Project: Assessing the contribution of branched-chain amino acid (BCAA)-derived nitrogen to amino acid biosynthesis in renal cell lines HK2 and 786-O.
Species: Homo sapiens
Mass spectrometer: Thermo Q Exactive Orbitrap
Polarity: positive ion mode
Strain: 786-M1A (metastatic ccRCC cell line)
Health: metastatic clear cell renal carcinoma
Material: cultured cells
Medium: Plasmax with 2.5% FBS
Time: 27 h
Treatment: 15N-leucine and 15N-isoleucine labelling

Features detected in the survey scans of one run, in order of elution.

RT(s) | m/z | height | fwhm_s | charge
697 | 674.032 | 2.5e5 | 13 | 1
697 | 364.120 | 1.6e5 | 15 | -
697 | 423.032 | 1.1e5 | 10 | -
697 | 221.138 | 1.0e5 | 56 | -
698 | 625.113 | 9.8e5 | 13 | 1
698 | 630.069 | 7.8e5 | 13 | 1
698 | 138.055 | 6.3e5 | 13 | -
698 | 422.035 | 5.1e5 | 13 | -
698 | 405.008 | 3.4e5 | 11 | -
698 | 234.089 | 1.8e5 | 23 | -
698 | 224.136 | 9.6e4 | 11 | -
698 | 406.005 | 8.4e4 | 8 | -
698 | 209.068 | 8.1e4 | 22 | -
699 | 144.065 | 2.5e5 | 11 | -
699 | 234.025 | 2.0e5 | 11 | -
699 | 216.014 | 1.6e5 | 10 | -
699 | 217.069 | 1.6e5 | 30 | -
699 | 168.065 | 1.3e5 | 11 | -
699 | 126.055 | 1.1e5 | 16 | -
699 | 256.175 | 9.3e4 | 29 | -
701 | 237.996 | 9.9e4 | 8 | -
701 | 88.050 | 9.0e4 | 48 | -
701 | 205.118 | 9.0e4 | 15 | -
701 | 290.020 | 8.5e4 | 9 | -
702 | 212.128 | 1.7e5 | 25 | -
702 | 184.049 | 1.4e5 | 9 | -
702 | 262.150 | 1.1e5 | 10 | -
702 | 611.091 | 9.3e4 | 6 | -
702 | 276.106 | 8.5e4 | 39 | -
703 | 292.102 | 1.3e5 | 10 | -
704 | 150.037 | 9.0e4 | 5 | -
706 | 615.153 | 2.9e5 | 10 | 1
706 | 237.169 | 1.0e5 | 48 | -
706 | 144.138 | 8.5e4 | 10 | -
707 | 84.044 | 9.9e5 | 11 | -
707 | 324.058 | 4.0e5 | 11 | -
707 | 112.112 | 2.2e5 | 59 | -
707 | 274.091 | 1.9e5 | 11 | -
707 | 348.989 | 1.5e5 | 24 | -
707 | 137.984 | 1.3e5 | 22 | -
707 | 105.042 | 9.5e4 | 30 | -
707 | 159.149 | 8.2e4 | 38 | -
708 | 88.075 | 8.7e5 | 10 | -
708 | 202.921 | 3.1e5 | 21 | -
708 | 160.180 | 1.9e5 | 57 | -
708 | 261.242 | 8.3e4 | 108 | -
709 | 136.949 | 9.8e4 | 15 | -
711 | 309.203 | 6.1e5 | 22 | -
711 | 86.096 | 3.8e5 | 18 | -
711 | 268.893 | 1.7e5 | 16 | -
711 | 274.909 | 1.7e5 | 15 | -
711 | 168.946 | 1.6e5 | 18 | -
711 | 193.133 | 1.3e5 | 150 | -
711 | 308.885 | 1.3e5 | 13 | -
711 | 97.039 | 1.1e5 | 95 | -
711 | 197.153 | 1.0e5 | 11 | -
711 | 233.149 | 9.2e4 | 90 | -
712 | 104.110 | 2.9e5 | 13 | -
712 | 234.917 | 2.8e5 | 19 | -
712 | 147.162 | 2.5e5 | 64 | -
712 | 350.986 | 1.5e5 | 40 | -
712 | 413.265 | 1.2e5 | 19 | -
712 | 162.929 | 1.1e5 | 14 | -
712 | 374.857 | 8.6e4 | 11 | -
712 | 154.122 | 8.1e4 | 51 | -
712 | 304.211 | 8.1e4 | 9 | -
713 | 98.984 | 7.6e5 | 10 | -
713 | 316.187 | 1.6e5 | 19 | -
713 | 203.955 | 1.2e5 | 14 | -
713 | 210.169 | 1.1e5 | 42 | -
713 | 144.927 | 8.6e4 | 13 | -
715 | 275.257 | 1.3e5 | 80 | -
715 | 129.077 | 1.2e5 | 77 | -
715 | 254.173 | 9.9e4 | 29 | -
716 | 129.138 | 5.9e5 | 63 | -
716 | 335.073 | 4.3e5 | 10 | -
716 | 203.223 | 2.8e5 | 55 | -
716 | 335.157 | 1.5e5 | 58 | -
716 | 182.084 | 9.1e4 | 11 | -
716 | 228.084 | 8.8e4 | 14 | -
717 | 232.140 | 4.8e5 | 12 | -
717 | 104.103 | 3.2e5 | 18 | -
717 | 178.992 | 2.9e5 | 8 | -
717 | 162.112 | 2.8e5 | 6 | -
717 | 200.974 | 2.4e5 | 8 | -
717 | 240.966 | 1.8e5 | 8 | -
717 | 104.111 | 1.7e5 | 20 | -
717 | 202.068 | 8.1e4 | 15 | -
718 | 310.206 | 9.3e4 | 16 | -
720 | 302.147 | 1.2e5 | 15 | -
720 | 298.951 | 1.0e5 | 5 | -
720 | 277.094 | 1.0e5 | 17 | -
720 | 125.038 | 8.8e4 | 31 | -
721 | 279.685 | 4.5e5 | 13 | 2
721 | 290.145 | 2.4e5 | 5 | -
721 | 132.115 | 2.1e5 | 13 | -
721 | 556.440 | 1.0e5 | 73 | -
722 | 263.123 | 7.0e5 | 5 | -
722 | 264.120 | 2.6e5 | 5 | -
722 | 142.026 | 2.4e5 | 18 | -
722 | 342.201 | 1.7e5 | 5 | -
722 | 125.090 | 1.2e5 | 173 | -
722 | 247.047 | 1.1e5 | 64 | -
723 | 147.076 | 4.3e5 | 47 | -
723 | 198.112 | 1.4e5 | 105 | -
723 | 171.076 | 1.4e5 | 23 | -
723 | 538.162 | 1.2e5 | 58 | -
723 | 639.123 | 9.0e4 | 5 | -
725 | 123.055 | 9.9e5 | 73 | -
725 | 309.087 | 9.2e5 | 37 | -
725 | 130.050 | 8.6e5 | 30 | -
725 | 149.057 | 6.5e5 | 28 | -
725 | 500.816 | 1.3e5 | 8 | -
725 | 184.065 | 1.2e5 | 15 | -
725 | 212.081 | 9.1e4 | 13 | -
725 | 184.097 | 8.8e4 | 17 | -
726 | 258.109 | 6.0e5 | 38 | -
726 | 131.047 | 1.4e5 | 29 | -
726 | 293.097 | 1.4e5 | 38 | -
727 | 204.086 | 4.5e5 | 19 | -
727 | 277.198 | 1.9e5 | 134 | -
727 | 226.107 | 8.6e4 | 68 | -
729 | 223.074 | 6.8e5 | 11 | 1
729 | 391.283 | 4.4e5 | 401 | -
729 | 186.076 | 2.5e5 | 20 | -
729 | 158.081 | 1.9e5 | 111 | -
729 | 138.055 | 1.9e5 | 15 | -
729 | 180.101 | 1.4e5 | 48 | -
729 | 177.957 | 1.2e5 | 42 | -
729 | 260.127 | 1.1e5 | 66 | -
729 | 144.975 | 1.1e5 | 13 | -
730 | 580.782 | 1.1e5 | 37 | -
730 | 206.102 | 1.1e5 | 101 | -
730 | 276.154 | 9.0e4 | 13 | -
730 | 498.808 | 8.5e4 | 23 | -
731 | 698.732 | 8.1e4 | 19 | -
732 | 438.841 | 8.2e5 | 25 | -
732 | 260.010 | 3.7e5 | 57 | -
732 | 416.859 | 3.4e5 | 20 | -
732 | 316.960 | 2.7e5 | 30 | -
732 | 275.934 | 1.7e5 | 38 | -
732 | 436.878 | 1.3e5 | 36 | -
732 | 602.763 | 9.1e4 | 34 | -
732 | 153.091 | 9.0e4 | 51 | -
734 | 98.984 | 9.7e5 | 47 | -
734 | 218.984 | 7.9e5 | 57 | -
734 | 144.048 | 1.5e5 | 30 | -
734 | 550.819 | 1.2e5 | 37 | -
734 | 140.082 | 1.1e5 | 15 | -
734 | 678.758 | 9.6e4 | 22 | -
734 | 217.987 | 9.2e4 | 49 | -
735 | 338.075 | 6.0e5 | 13 | 1
735 | 336.893 | 2.7e5 | 24 | -
735 | 203.006 | 2.1e5 | 54 | -
735 | 433.886 | 1.6e5 | 19 | -
735 | 262.143 | 1.6e5 | 102 | -
735 | 250.987 | 1.3e5 | 102 | -
735 | 676.750 | 1.0e5 | 29 | -
735 | 277.179 | 8.9e4 | 25 | -
736 | 460.823 | 5.0e5 | 32 | -
736 | 447.066 | 5.0e5 | 10 | -
736 | 147.983 | 4.5e5 | 40 | -
736 | 289.256 | 2.4e5 | 111 | -
736 | 191.066 | 2.3e5 | 11 | -
736 | 188.957 | 1.9e5 | 19 | -
736 | 144.963 | 9.5e4 | 38 | -
736 | 213.159 | 9.1e4 | 59 | -
737 | 358.875 | 3.1e5 | 38 | -
737 | 122.071 | 2.6e5 | 25 | -
737 | 482.805 | 2.1e5 | 29 | -
737 | 144.988 | 1.9e5 | 38 | -
737 | 139.098 | 1.1e5 | 21 | -
737 | 578.774 | 1.1e5 | 25 | -
737 | 145.000 | 1.0e5 | 33 | -
739 | 373.910 | 2.1e5 | 34 | -
739 | 190.957 | 2.1e5 | 19 | -
739 | 144.976 | 1.9e5 | 19 | -
739 | 159.149 | 9.3e4 | 48 | -
739 | 528.837 | 9.2e4 | 33 | -
739 | 146.974 | 8.4e4 | 33 | -
739 | 206.146 | 8.1e4 | 80 | -
740 | 105.953 | 3.5e5 | 39 | -
740 | 183.974 | 2.6e5 | 58 | -
740 | 187.999 | 1.7e5 | 35 | -
740 | 324.058 | 1.2e5 | 11 | -
741 | 142.948 | 9.8e5 | 63 | -
741 | 240.924 | 3.4e5 | 53 | -
741 | 430.861 | 1.9e5 | 39 | -
741 | 452.842 | 1.6e5 | 67 | -
741 | 558.800 | 1.3e5 | 22 | -
741 | 350.325 | 1.2e5 | 24 | -
741 | 256.927 | 1.1e5 | 23 | -
741 | 188.091 | 1.1e5 | 108 | -
741 | 147.977 | 1.1e5 | 38 | -
741 | 353.920 | 9.6e4 | 28 | -
741 | 123.964 | 8.9e4 | 31 | -
742 | 103.955 | 7.0e5 | 40 | -
742 | 429.032 | 5.4e5 | 32 | 1
742 | 145.979 | 1.9e5 | 38 | -
742 | 317.287 | 8.4e4 | 78 | -
